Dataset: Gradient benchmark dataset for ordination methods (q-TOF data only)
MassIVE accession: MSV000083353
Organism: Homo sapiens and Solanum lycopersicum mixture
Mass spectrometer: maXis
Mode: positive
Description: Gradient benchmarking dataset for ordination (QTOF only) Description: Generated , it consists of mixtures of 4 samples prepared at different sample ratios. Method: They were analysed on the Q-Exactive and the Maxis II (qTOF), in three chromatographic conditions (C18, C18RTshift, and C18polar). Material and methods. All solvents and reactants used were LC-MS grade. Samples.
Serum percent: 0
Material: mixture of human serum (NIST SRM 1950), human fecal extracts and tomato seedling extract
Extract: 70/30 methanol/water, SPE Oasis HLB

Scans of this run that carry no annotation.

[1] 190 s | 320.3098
#m/z	RA
228.2308	100
91.0543	41
119.0862	9
229.2382	7
202.1027	6
304.0683	6
219.0115	6
67.0885	5
195.1174	5
84.0601	5

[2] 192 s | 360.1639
#m/z	RA
243.0916	100
123.0450	69
343.1199	56
358.1408	49
329.0731	47
339.2151	40
244.0887	39
333.1326	34
344.1253	32
267.0909	30

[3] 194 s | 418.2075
#m/z	RA
244.0950	100
289.1289	45
130.0646	35
245.0972	14
290.1316	9
243.0883	4
131.0668	3
288.1256	3
145.0987	3
187.0742	2

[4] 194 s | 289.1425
#m/z	RA
244.0959	100
187.0754	34
151.0378	24
245.0995	22
199.1219	20
171.0769	17
188.0818	14
172.0884	14
243.0861	11
229.0743	8

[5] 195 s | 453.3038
#m/z	RA
393.2627	100
451.2635	43
213.1602	40
351.2583	39
375.2443	35
180.1005	31
416.3231	23
173.1289	23
307.2446	22
169.1006	22

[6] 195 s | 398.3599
#m/z	RA
396.3255	100
98.0947	9

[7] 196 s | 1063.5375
#m/z	RA
445.2923	100
446.2959	27
331.2259	14
163.0589	12
607.3443	12
427.2816	12
295.1003	10
325.1093	9
145.0486	8
447.3010	6

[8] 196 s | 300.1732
#m/z	RA
169.0640	100
141.0691	77
197.0597	30
215.0702	26
187.0756	19
131.0479	16
142.0730	11
170.0699	9
103.0527	8
173.0606	7

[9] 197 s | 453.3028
#m/z	RA
351.2512	100
375.2501	62
180.1016	53
393.2617	50
352.2498	35
434.1581	30
199.1466	24
394.2643	22
416.1428	20
168.0981	19

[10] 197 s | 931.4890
#m/z	RA
445.2923	100
446.2990	27
331.2246	22
427.2809	20
163.0581	13
155.0657	11
145.0491	7
159.0587	7
409.2732	6
121.0635	6

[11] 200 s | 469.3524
#m/z	RA
187.1461	100
201.1633	93
199.1469	80
213.1631	74
159.1158	73
405.3137	70
185.1315	62
145.0999	60
203.1430	52
119.0845	51

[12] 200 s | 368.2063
#m/z	RA
132.0102	100
308.1682	45
322.1800	31
262.1642	24
105.0679	19
119.0831	16
117.0668	15
146.0254	14
204.1753	12
219.1195	12

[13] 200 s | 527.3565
#m/z	RA
405.3142	100
180.0994	91
147.1173	76
175.1471	71
123.0411	68
473.2798	65
201.1704	63
310.0693	58
133.0992	57
209.0839	56

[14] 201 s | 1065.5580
#m/z	RA
447.3092	100
448.3098	40
609.3599	37
325.1133	24
163.0585	21
295.1014	20
145.0495	16
315.2325	13
610.3630	12
155.0732	10

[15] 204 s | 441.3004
#m/z	RA
187.1445	100
339.2133	85
241.1867	78
133.1041	72
151.0768	72
121.0532	65
149.0934	62
171.1184	61
148.0492	57
219.1669	56

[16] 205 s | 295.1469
#m/z	RA
107.0485	100
121.0623	71
147.0801	17
122.0664	15
173.0610	13
108.0524	10
93.0669	10
105.0673	10
103.0511	10
171.0780	7

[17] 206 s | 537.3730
#m/z	RA
156.0758	100
110.0702	64
492.3237	30
510.3290	23
493.3205	18
528.3467	17
337.2472	14
319.2413	9
121.0996	9
446.3146	8

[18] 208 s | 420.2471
#m/z	RA
295.1430	100
130.0638	29
166.0859	21
296.1462	18
255.1485	15
180.0996	13
297.1602	5
131.0671	4
280.1248	4
185.1062	3

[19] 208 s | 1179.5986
#m/z	RA
429.2982	100
591.3477	56
295.1032	44
155.0689	29
430.3047	25
592.3552	24
315.2299	18
173.0788	17
145.0473	16
411.2884	16

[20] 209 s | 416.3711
#m/z	RA
161.1316	100
273.2202	89
398.3403	79
255.2097	72
399.3398	24
147.1153	20
274.2230	20
173.1309	17
162.1348	14
256.2127	13

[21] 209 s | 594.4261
#m/z	RA
306.1538	100
304.1385	45
144.1018	26
107.0830	17
307.1559	16
84.0795	10
135.1143	10
109.1006	8
121.0994	7
305.1406	6

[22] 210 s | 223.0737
#m/z	RA
209.0102	100
190.9972	85
207.0331	81
169.0349	46
191.9964	22
208.0278	22
194.9943	14
211.0041	14
214.9908	14
189.0218	13

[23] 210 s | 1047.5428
#m/z	RA
429.2980	100
430.3018	29
591.3494	28
315.2311	17
411.2859	14
295.1015	11
163.0588	11
592.3534	10
145.0479	7
412.2940	6

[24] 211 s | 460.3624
#m/z	RA
142.1215	100
124.1111	89
238.1414	68
143.1268	34
135.1153	23
404.2283	22
239.1494	19
177.1229	19
93.0719	17
82.0664	17

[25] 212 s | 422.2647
#m/z	RA
130.0639	100
168.1018	40
180.1008	39
131.0662	9
295.1420	6
108.0803	6
293.1865	5
150.0911	5
181.1051	4
169.1055	4

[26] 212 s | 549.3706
#m/z	RA
424.2592	100
300.1818	68
285.1581	42
425.2576	36
257.1623	32
299.1749	32
547.3556	27
245.1568	16
201.1638	15
433.3178	14

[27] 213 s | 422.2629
#m/z	RA
130.0638	100
168.1009	36
180.1013	28
131.0676	10
108.0794	6
286.0263	5
293.1829	5
150.0912	4
295.1427	3
126.0886	3

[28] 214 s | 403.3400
#m/z	RA
385.3108	100
401.3591	53
213.1639	52
145.1010	51
253.1947	50
254.1999	46
147.1152	40
227.1789	39
159.1167	39
161.1308	37

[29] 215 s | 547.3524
#m/z	RA
422.2427	100
255.1482	36
423.2467	26
256.1514	7
545.3442	4
424.2480	3
362.2202	3
545.3082	2

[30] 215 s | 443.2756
#m/z	RA
137.0698	100
270.1112	40
426.2223	36
443.2816	33
319.1880	24
125.0681	24
288.1225	21
287.1401	21
203.1038	21
165.0921	20

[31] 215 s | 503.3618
#m/z	RA
255.1844	100
256.1911	54
380.2642	13
379.2622	8
145.1014	6
257.2019	6
187.1447	5
187.1154	5
241.1680	5
201.1616	5

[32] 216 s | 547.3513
#m/z	RA
422.2412	100
255.1482	42
423.2458	28
256.1511	6
424.2491	5
362.2235	4
545.3392	3
363.2276	2

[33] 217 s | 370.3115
#m/z	RA
234.2204	100
235.2259	26
252.2318	23
147.1178	20
119.0841	19
247.9282	19
107.0884	16
145.0306	13
95.0837	12
132.0086	12

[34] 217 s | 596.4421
#m/z	RA
306.1540	100
304.1376	45
144.1003	40
307.1552	17
137.1301	16
288.1447	12
84.0792	10
305.1389	9
149.1293	9
180.0992	8

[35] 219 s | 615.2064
#m/z	RA
180.1012	100
556.1658	36
557.1686	14
138.0889	8
181.1101	6
583.2670	6
203.0527	5
470.2113	5
460.1288	5
121.1001	5

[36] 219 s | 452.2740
#m/z	RA
160.0755	100
161.0761	10
180.1001	10
168.1023	8
130.0643	8
132.0794	7
325.1552	5
145.0497	5
293.1814	3
162.0836	3

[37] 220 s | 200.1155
#m/z	RA
109.0508	100
106.0657	21
107.0711	15
108.0429	10
185.0840	10
198.0899	6
110.0564	5
167.0695	4
155.0711	4
156.0781	3

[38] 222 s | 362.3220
#m/z	RA
270.2430	100
91.0536	37
271.2447	20
119.0834	11
339.2160	7
159.1125	6
286.0270	6
117.0684	3
121.0273	3
256.0518	3

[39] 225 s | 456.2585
#m/z	RA
303.1946	100
187.1107	44
149.0954	35
285.1850	33
147.0794	29
161.0951	24
165.0906	21
304.1972	20
159.0794	17
175.1118	12

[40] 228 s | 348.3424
#m/z	RA
119.0833	100
256.2637	68
91.0515	39
257.2643	22
228.2287	12
103.0524	9
230.2484	9
120.0845	7
201.0997	7
117.0671	6

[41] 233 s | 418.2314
#m/z	RA
130.0641	100
289.1535	58
229.1336	34
301.1530	30
230.1374	7
290.1538	7
271.1412	7
273.1612	7
131.0672	5
152.0680	5

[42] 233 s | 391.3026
#m/z	RA
215.1791	100
327.2659	39
201.1637	31
309.2592	29
107.0839	24
199.1473	23
161.1310	22
355.2590	22
147.1182	21
265.1342	20

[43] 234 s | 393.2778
#m/z	RA
215.1756	100
159.1134	65
333.2417	63
327.2678	59
173.1349	37
161.1329	35
213.1645	33
199.1482	33
121.1034	32
149.1345	31

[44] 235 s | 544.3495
#m/z	RA
162.1120	100
337.2527	83
490.2947	79
236.0904	56
319.2416	40
491.2959	27
213.1661	26
338.2562	26
227.1431	25
209.1294	21

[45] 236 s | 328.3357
#m/z	RA
188.1622	100
186.2197	76
170.1536	68
175.0401	36
189.1673	23
187.2256	18
165.1292	17
107.0811	16
243.0605	16
145.0995	15

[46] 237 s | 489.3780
#m/z	RA
205.1588	100
201.1629	77
189.1642	60
407.3312	49
219.1739	46
187.1469	34
203.1777	22
175.1474	20
177.1633	19
133.1011	18

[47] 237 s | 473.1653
#m/z	RA
205.1586	100
175.1493	98
201.1648	96
187.1450	85
119.0844	76
145.0994	71
219.1735	71
177.1648	63
407.3289	59
189.1652	59

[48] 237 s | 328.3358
#m/z	RA
123.0412	100
188.1641	98
186.2225	82
175.0385	68
112.0752	58
147.0427	46
266.2815	42
157.0637	38
201.0892	37
175.0692	36

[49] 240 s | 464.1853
#m/z	RA
270.1396	100
282.1385	56
297.1632	50
296.1579	48
256.1242	46
257.1315	33
271.1466	27
386.1857	24
147.1141	17
269.1321	17

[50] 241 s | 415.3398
#m/z	RA
413.2652	100
285.1843	43
159.1145	25
213.1616	25
173.1302	25
161.1319	23
147.1160	22
145.0982	21
397.3036	20
185.1295	18

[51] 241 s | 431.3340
#m/z	RA
271.2044	100
253.1941	71
133.0640	59
413.3004	56
161.1328	56
289.2135	50
159.1164	49
213.1620	36
255.2105	36
107.0831	31

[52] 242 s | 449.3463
#m/z	RA
271.2043	100
289.2154	46
253.1948	39
272.2070	19
147.1154	13
159.1165	13
145.0996	9
173.1307	9
290.2166	9
254.2001	9

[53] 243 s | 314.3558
#m/z	RA
186.2210	100
174.1852	99
172.1683	21
145.1019	20
107.0832	17
187.2151	16
253.1965	16
184.2079	16
312.2363	15
215.0467	15

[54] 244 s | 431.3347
#m/z	RA
271.2045	100
133.0634	87
253.1937	57
289.2147	39
173.1315	28
159.1160	24
272.2107	24
185.1278	24
395.2925	21
255.2093	20

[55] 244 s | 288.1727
#m/z	RA
135.0437	100
138.0889	26
136.0466	8
139.0979	7
161.0599	5
131.0499	5
95.0826	4
205.0429	3
173.0567	3
138.0616	3

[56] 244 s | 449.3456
#m/z	RA
271.2055	100
389.2226	46
160.0739	43
289.2118	43
346.1663	39
345.1583	33
159.1148	31
253.1957	31
390.2250	27
269.1892	26

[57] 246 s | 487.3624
#m/z	RA
196.0605	100
178.0490	60
472.3055	48
185.1315	27
187.1483	25
159.1163	23
199.1494	23
203.1430	18
160.0393	17
175.1477	16

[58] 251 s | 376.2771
#m/z	RA
292.2016	100
302.1862	96
209.1287	78
293.1857	53
275.1744	40
218.1280	33
208.1452	25
303.1908	14
358.2496	13
125.0685	13

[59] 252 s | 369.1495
#m/z	RA
177.0539	100
145.0276	67
253.0852	19
161.0589	15
285.1113	15
117.0319	13
149.0588	10
178.0581	9
225.0909	8
146.0322	8

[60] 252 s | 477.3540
#m/z	RA
141.0653	100
417.3110	14
418.3151	6
149.0953	5
165.0918	4
201.1609	4
147.1138	4
187.1485	4
151.0737	4
142.0673	4

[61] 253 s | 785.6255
#m/z	RA
357.2769	100
358.2825	30
415.2831	30
339.2664	16
391.1143	14
375.2885	8
215.1756	6
340.2770	5
416.2874	4
321.2540	4

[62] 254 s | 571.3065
#m/z	RA
286.1433	100
201.0533	48
287.1465	22
202.0562	7
135.0400	3
288.1462	2

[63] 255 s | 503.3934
#m/z	RA
501.3445	100
250.2540	63
231.1372	49
459.0625	47
171.1166	43
255.0647	43
211.1068	40
232.0761	39
177.0508	38
287.1412	38

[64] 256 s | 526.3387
#m/z	RA
309.2583	100
327.2708	79
337.2530	69
355.2624	65
147.1160	61
199.1495	57
159.1173	51
215.1769	50
161.1318	47
135.1166	41

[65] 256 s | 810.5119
#m/z	RA
354.1198	100
196.0967	48
372.1310	33
355.1201	18
205.1932	14
178.0814	13
203.1822	10
247.1719	7
356.1282	7
197.0966	6

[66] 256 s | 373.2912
#m/z	RA
145.1000	100
309.2562	60
199.1467	47
149.1304	40
159.1145	31
213.1633	29
227.1798	27
201.1625	25
173.1305	24
209.1318	23

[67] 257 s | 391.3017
#m/z	RA
309.2572	100
145.1001	70
355.2625	41
199.1476	32
215.1782	24
213.1628	23
149.1316	23
201.1633	23
337.2513	22
310.2603	20

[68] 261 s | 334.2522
#m/z	RA
123.0424	100
86.0955	49
112.0755	22
149.0586	17
140.1035	13
124.0455	12
154.1226	11
137.0573	10
224.2015	8
222.1278	7

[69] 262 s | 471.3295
#m/z	RA
196.0599	100
184.0742	86
178.0515	80
435.2591	79
149.1301	47
110.1029	36
185.1309	33
230.1441	33
131.0841	29
171.1104	28

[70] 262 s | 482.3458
#m/z	RA
149.0947	100
189.1258	69
309.2543	29
190.1292	24
203.1416	23
150.0981	23
206.1018	22
149.1326	17
301.1778	15
273.1843	13

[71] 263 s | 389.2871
#m/z	RA
325.2535	100
147.1165	79
145.1006	64
199.1460	58
335.2368	36
213.1642	35
133.1004	32
307.2401	28
159.1161	27
161.1329	27

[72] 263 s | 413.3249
#m/z	RA
411.2500	100
395.2918	22
137.0611	13
253.1922	13
159.1146	13
411.3252	12
197.1313	12
263.1613	9
410.3298	9
396.2952	8

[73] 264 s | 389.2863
#m/z	RA
147.1157	100
325.2518	90
145.0994	53
213.1619	45
199.1461	36
307.2415	34
159.1169	31
197.1338	27
211.1460	25
353.2497	24

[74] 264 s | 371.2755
#m/z	RA
268.2635	100
269.2654	20
147.1175	17
177.0552	11
145.0292	7
199.1485	7
213.1614	7
143.0847	5
133.0995	5
325.2526	5

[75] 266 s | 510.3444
#m/z	RA
236.0912	100
492.3091	84
201.1633	51
339.2671	50
215.1800	49
218.0804	32
321.2568	31
147.1156	27
135.1162	23
493.3130	21

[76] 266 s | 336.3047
#m/z	RA
278.2476	100
276.2669	43
279.2525	27
121.0984	21
236.2399	19
203.0314	19
105.0699	15
119.0823	11
150.9731	11
108.0813	10

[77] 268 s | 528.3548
#m/z	RA
492.3093	100
236.0908	84
339.2672	73
215.1787	47
201.1651	39
321.2584	38
229.1579	38
493.3137	35
161.1333	34
211.1484	29

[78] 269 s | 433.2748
#m/z	RA
331.2234	100
107.0848	70
135.0802	65
289.2110	64
332.2263	55
375.2478	54
119.0840	50
373.2269	41
199.1478	39
161.1296	36

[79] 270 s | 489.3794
#m/z	RA
201.1630	100
205.1580	98
187.1474	91
147.1158	68
189.1621	31
219.1747	30
196.0600	24
407.3292	24
177.1641	24
119.0852	21

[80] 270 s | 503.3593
#m/z	RA
203.1788	100
501.3574	37
173.1325	25
204.1812	22
189.1228	21
191.1459	20
439.2839	18
189.1620	16
105.0691	15
190.1686	14

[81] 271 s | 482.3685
#m/z	RA
322.2734	100
149.0968	28
189.1268	26
184.0731	22
323.2750	20
195.0037	8
165.0899	6
283.1753	6
124.0732	5
236.2356	5

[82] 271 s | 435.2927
#m/z	RA
433.2550	100
333.2379	66
357.2377	56
325.1632	36
137.0571	34
373.2320	32
295.1577	28
375.2455	27
331.2219	26
355.2263	24

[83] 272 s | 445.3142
#m/z	RA
427.2829	100
409.2726	51
227.1423	32
173.0961	30
331.2273	30
301.1799	30
265.1594	26
428.2863	25
391.2632	25
181.1213	22

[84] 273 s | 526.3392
#m/z	RA
309.2566	100
355.2621	44
145.1005	25
310.2599	24
337.2518	20
199.1470	13
201.1632	12
149.1317	11
215.1778	10
227.1784	9

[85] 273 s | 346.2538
#m/z	RA
123.0446	100
107.0486	17
175.0766	10
163.0769	10
149.0600	9
254.2459	7
124.0449	7
133.0640	7
112.0778	6
171.0806	6

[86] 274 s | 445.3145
#m/z	RA
427.2835	100
409.2723	52
331.2263	28
227.1424	28
173.0954	27
428.2871	26
301.1795	26
265.1591	22
165.1268	20
391.2628	20

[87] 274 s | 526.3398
#m/z	RA
309.2569	100
355.2622	38
145.1002	30
310.2606	27
337.2520	24
149.1320	15
199.1474	14
215.1797	12
213.1640	12
227.1781	11

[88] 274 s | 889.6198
#m/z	RA
445.2939	100
446.2962	25
331.2256	22
427.2830	18
428.2889	5
295.2037	4
447.3004	4
332.2292	4
409.2725	4
313.2169	4

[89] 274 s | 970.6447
#m/z	RA
526.3139	100
355.2635	61
309.2568	47
373.2739	37
527.3180	35
337.2522	20
356.2661	11
310.2598	9
445.2939	9
508.3052	8

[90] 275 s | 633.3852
#m/z	RA
144.1014	100
130.0843	62
85.0267	59
159.1189	57
411.2563	46
117.0699	45
121.0989	44
147.1127	39
105.0686	39
274.1082	39

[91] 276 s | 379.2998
#m/z	RA
131.0829	100
105.0681	82
91.0547	80
145.0979	62
159.1190	55
364.3287	53
133.0958	51
119.0832	45
201.1572	44
93.0736	43

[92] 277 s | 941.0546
#m/z	RA
187.1067	100
129.1009	16
209.0915	13
188.1099	8
298.1391	7
242.1864	6
499.2825	6
316.1453	4
720.3585	4
481.2690	3

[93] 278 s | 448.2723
#m/z	RA
132.0101	100
402.2489	33
287.1983	32
413.3018	31
388.2297	30
145.1012	27
189.1632	24
131.0833	19
269.1892	18
133.0992	16

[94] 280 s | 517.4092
#m/z	RA
184.0723	100
104.1060	14
515.3675	10
449.2532	9
487.3768	7
185.0754	6
124.9975	4
335.2590	4
488.3721	3
141.0692	2

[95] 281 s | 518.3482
#m/z	RA
184.0728	100
104.1061	15
185.0775	6
124.9996	5
516.3694	3
335.2567	3
86.0974	2
487.3741	2

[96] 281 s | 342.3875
#m/z	RA
202.2175	100
186.2221	65
184.2047	45
186.1974	21
203.2161	17
202.1889	13
187.2255	12
215.1038	12
165.1348	11
152.0206	11

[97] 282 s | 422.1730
#m/z	RA
270.1394	100
284.1561	27
271.1434	18
344.1764	11
342.1612	10
256.1246	8
242.1071	8
285.1572	5
328.1461	4
257.1272	4

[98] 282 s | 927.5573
#m/z	RA
187.1064	100
371.1397	97
484.2217	88
583.2921	67
485.2257	36
456.2272	28
171.1124	28
359.2320	25
274.0832	24
211.1462	23

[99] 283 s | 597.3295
#m/z	RA
337.2732	100
338.2768	28
155.0113	12
263.2356	8
95.0862	7
261.0366	6
173.0213	6
98.9813	6
335.0696	5
339.2789	5

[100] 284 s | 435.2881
#m/z	RA
375.2488	100
333.2375	41
147.0432	39
433.2552	26
165.0877	25
95.0860	23
357.2429	22
148.0518	22
241.1923	21
318.2715	21
